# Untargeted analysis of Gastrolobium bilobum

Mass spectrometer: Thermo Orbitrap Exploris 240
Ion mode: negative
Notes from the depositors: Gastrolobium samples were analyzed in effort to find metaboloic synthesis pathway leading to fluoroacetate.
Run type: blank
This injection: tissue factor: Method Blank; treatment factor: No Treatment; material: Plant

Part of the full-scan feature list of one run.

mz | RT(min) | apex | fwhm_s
232.944 | 3.40 | 3.3e4 | 1
170.833 | 3.41 | 7.4e4 | 8
396.891 | 3.41 | 5.7e4 | 8
236.830 | 3.41 | 3.9e4 | 1
147.947 | 3.41 | 2.9e4 | 4
136.910 | 3.41 | 3.2e4 | 2
401.926 | 3.41 | 2.7e4 | 1
335.891 | 3.41 | 2.6e4 | 1
119.947 | 3.42 | 1.1e5 | 13
210.969 | 3.42 | 3.5e4 | 6
99.926 | 3.42 | 1.1e5 | 4
265.851 | 3.42 | 3.3e4 | 6
82.972 | 3.42 | 4.0e4 | 2
112.015 | 3.42 | 3.9e4 | 9
200.987 | 3.42 | 2.9e4 | 2
240.871 | 3.42 | 6.5e4 | 14
96.020 | 3.42 | 4.2e4 | 7
101.941 | 3.43 | 5.7e4 | 11
79.018 | 3.43 | 4.7e4 | 2
242.873 | 3.43 | 3.0e4 | 7
386.862 | 3.43 | 2.6e4 | 2
464.879 | 3.43 | 2.6e4 | 1
223.909 | 3.43 | 8.0e4 | 9
172.947 | 3.43 | 2.8e4 | 1
398.886 | 3.43 | 3.4e4 | 5
231.943 | 3.43 | 2.6e4 | 1
195.906 | 3.44 | 7.3e4 | 7
273.891 | 3.44 | 5.0e4 | 3
177.903 | 3.44 | 1.0e5 | 9
316.739 | 3.44 | 3.0e4 | 1
68.996 | 3.44 | 9.9e4 | 4
240.929 | 3.44 | 3.2e4 | 3
189.921 | 3.44 | 3.7e4 | 7
170.944 | 3.44 | 3.2e4 | 6
320.891 | 3.44 | 3.0e4 | 4
333.938 | 3.45 | 5.5e4 | 10
121.944 | 3.45 | 4.3e4 | 9
285.909 | 3.45 | 3.9e4 | 3
224.909 | 3.45 | 3.5e4 | 8
121.905 | 3.45 | 2.6e4 | 2
88.004 | 3.45 | 2.6e4 | 6
171.947 | 3.45 | 1.6e5 | 8
174.926 | 3.45 | 4.7e4 | 4
130.937 | 3.45 | 3.2e4 | 4
238.932 | 3.46 | 7.3e4 | 12
196.902 | 3.46 | 4.2e4 | 5
330.899 | 3.46 | 4.9e4 | 11
413.881 | 3.46 | 2.7e4 | 1
411.881 | 3.46 | 3.2e4 | 3
332.922 | 3.46 | 3.2e4 | 1
157.012 | 3.46 | 4.1e4 | 10
325.862 | 3.46 | 3.5e4 | 1
228.904 | 3.46 | 3.4e4 | 1
231.939 | 3.46 | 3.2e4 | 3
383.190 | 3.47 | 4.5e4 | 7
215.877 | 3.47 | 1.1e5 | 9
192.911 | 3.47 | 3.4e4 | 5
464.879 | 3.47 | 2.9e4 | 1
252.903 | 3.47 | 5.0e4 | 8
318.875 | 3.47 | 4.0e4 | 8
197.909 | 3.47 | 2.9e4 | 4
203.074 | 3.47 | 2.6e4 | 5
103.937 | 3.47 | 3.7e4 | 10
132.900 | 3.47 | 3.2e4 | 3
184.984 | 3.47 | 3.2e4 | 1
66.010 | 3.48 | 9.4e4 | 2
236.830 | 3.48 | 4.0e4 | 3
98.907 | 3.48 | 2.8e4 | 2
271.166 | 3.48 | 2.8e4 | 1
184.916 | 3.48 | 1.0e5 | 11
80.002 | 3.48 | 4.8e4 | 5
157.931 | 3.48 | 3.3e4 | 6
99.926 | 3.48 | 9.0e4 | 5
315.833 | 3.48 | 5.1e4 | 10
219.846 | 3.48 | 3.0e4 | 2
174.002 | 3.48 | 2.6e4 | 1
355.158 | 3.49 | 4.6e4 | 6
218.854 | 3.49 | 3.1e4 | 2
68.996 | 3.49 | 7.0e4 | 1
79.018 | 3.49 | 3.6e4 | 4
162.931 | 3.49 | 2.8e4 | 1
328.904 | 3.50 | 1.1e5 | 13
265.851 | 3.50 | 3.6e4 | 3
228.987 | 3.50 | 3.3e4 | 1
134.035 | 3.50 | 2.6e4 | 1
160.936 | 3.50 | 7.3e4 | 9
199.890 | 3.50 | 3.2e4 | 1
335.891 | 3.50 | 4.0e4 | 6
147.947 | 3.50 | 3.3e4 | 4
137.898 | 3.51 | 3.4e4 | 5
68.002 | 3.51 | 1.0e5 | 2
68.996 | 3.51 | 8.3e4 | 7
174.887 | 3.51 | 6.7e4 | 4
155.874 | 3.51 | 4.4e4 | 4
121.039 | 3.51 | 3.6e4 | 2
345.894 | 3.51 | 4.7e4 | 7
367.907 | 3.52 | 7.0e4 | 5
184.984 | 3.52 | 4.0e4 | 4
357.877 | 3.52 | 2.7e4 | 2
354.829 | 3.52 | 3.6e4 | 1
80.002 | 3.52 | 4.2e4 | 2
202.906 | 3.53 | 3.8e4 | 9
250.887 | 3.53 | 4.0e4 | 8
233.936 | 3.53 | 4.6e4 | 6
289.890 | 3.53 | 4.0e4 | 8
280.898 | 3.53 | 3.9e4 | 4
108.936 | 3.53 | 2.7e4 | 1
218.876 | 3.53 | 9.7e4 | 8
265.851 | 3.53 | 3.2e4 | 2
317.830 | 3.53 | 3.0e4 | 8
171.832 | 3.54 | 1.9e5 | 11
256.846 | 3.54 | 1.0e5 | 9
339.200 | 3.54 | 3.5e4 | 2
157.863 | 3.54 | 2.6e4 | 2
145.039 | 3.54 | 2.6e4 | 3
189.861 | 3.54 | 6.0e4 | 5
335.891 | 3.54 | 4.3e4 | 4
161.046 | 3.54 | 3.3e4 | 7
119.924 | 3.54 | 5.9e4 | 3
220.873 | 3.54 | 3.4e4 | 7
174.956 | 3.54 | 3.0e4 | 1
163.986 | 3.54 | 2.7e4 | 3
102.938 | 3.55 | 5.1e4 | 4
182.900 | 3.55 | 4.6e4 | 4
159.887 | 3.55 | 3.8e4 | 10
192.841 | 3.55 | 3.0e4 | 3
99.926 | 3.55 | 9.5e4 | 1
173.829 | 3.55 | 5.3e4 | 7
82.028 | 3.55 | 4.3e4 | 3
156.866 | 3.55 | 3.0e4 | 1
277.906 | 3.55 | 5.5e4 | 8
249.922 | 3.55 | 4.3e4 | 7
294.897 | 3.55 | 3.7e4 | 3
252.884 | 3.55 | 3.0e4 | 2
200.852 | 3.55 | 2.8e4 | 4
216.880 | 3.56 | 1.6e5 | 10
99.926 | 3.56 | 8.2e4 | 1
144.916 | 3.56 | 4.4e4 | 4
229.001 | 3.56 | 3.6e4 | 11
285.909 | 3.56 | 3.3e4 | 5
334.892 | 3.56 | 2.6e4 | 2
135.042 | 3.56 | 4.0e4 | 8
147.019 | 3.56 | 3.5e4 | 4
383.190 | 3.56 | 3.0e4 | 2
80.002 | 3.57 | 4.3e4 | 8
332.846 | 3.57 | 3.2e4 | 4
154.869 | 3.57 | 3.1e4 | 1
392.837 | 3.57 | 2.6e4 | 2
231.885 | 3.57 | 3.2e4 | 3
96.020 | 3.57 | 3.2e4 | 2
410.842 | 3.57 | 3.1e4 | 2
199.805 | 3.57 | 8.6e4 | 6
135.895 | 3.58 | 1.1e5 | 6
292.854 | 3.58 | 3.2e4 | 1
137.898 | 3.58 | 2.9e4 | 2
318.737 | 3.58 | 4.4e4 | 1
158.976 | 3.58 | 3.7e4 | 7
199.890 | 3.58 | 3.5e4 | 8
200.852 | 3.58 | 2.7e4 | 2
191.858 | 3.58 | 5.0e4 | 7
161.885 | 3.58 | 2.8e4 | 3
197.808 | 3.58 | 1.6e5 | 7
185.911 | 3.58 | 6.9e4 | 10
286.841 | 3.58 | 4.5e4 | 9
134.035 | 3.58 | 3.5e4 | 1
364.875 | 3.59 | 3.0e4 | 1
279.767 | 3.59 | 2.8e4 | 2
100.929 | 3.59 | 5.5e4 | 4
249.942 | 3.59 | 2.9e4 | 2
203.074 | 3.59 | 2.6e4 | 1
144.916 | 3.59 | 5.2e4 | 2
218.849 | 3.59 | 4.8e4 | 2
231.885 | 3.59 | 3.8e4 | 1
408.881 | 3.59 | 3.1e4 | 1
190.888 | 3.59 | 2.6e4 | 1
210.916 | 3.59 | 2.6e4 | 1
113.926 | 3.59 | 3.0e4 | 1
408.847 | 3.60 | 4.6e4 | 8
363.943 | 3.60 | 3.7e4 | 4
277.828 | 3.60 | 3.4e4 | 2
338.761 | 3.60 | 2.9e4 | 3
201.802 | 3.60 | 3.0e4 | 2
250.887 | 3.60 | 2.7e4 | 1
114.934 | 3.60 | 8.1e4 | 3
227.060 | 3.60 | 5.6e4 | 9
144.931 | 3.60 | 5.1e4 | 1
224.827 | 3.60 | 3.2e4 | 2
136.895 | 3.60 | 3.1e4 | 7
222.830 | 3.60 | 2.7e4 | 3
100.929 | 3.61 | 5.6e4 | 1
317.831 | 3.61 | 3.1e4 | 1
236.830 | 3.61 | 3.1e4 | 2
130.940 | 3.61 | 7.0e4 | 4
82.972 | 3.61 | 4.0e4 | 4
200.852 | 3.61 | 3.0e4 | 2
61.989 | 3.62 | 3.4e4 | 2
184.984 | 3.62 | 3.0e4 | 3
357.782 | 3.62 | 3.0e4 | 1
277.770 | 3.62 | 2.9e4 | 3
222.841 | 3.62 | 2.6e4 | 3
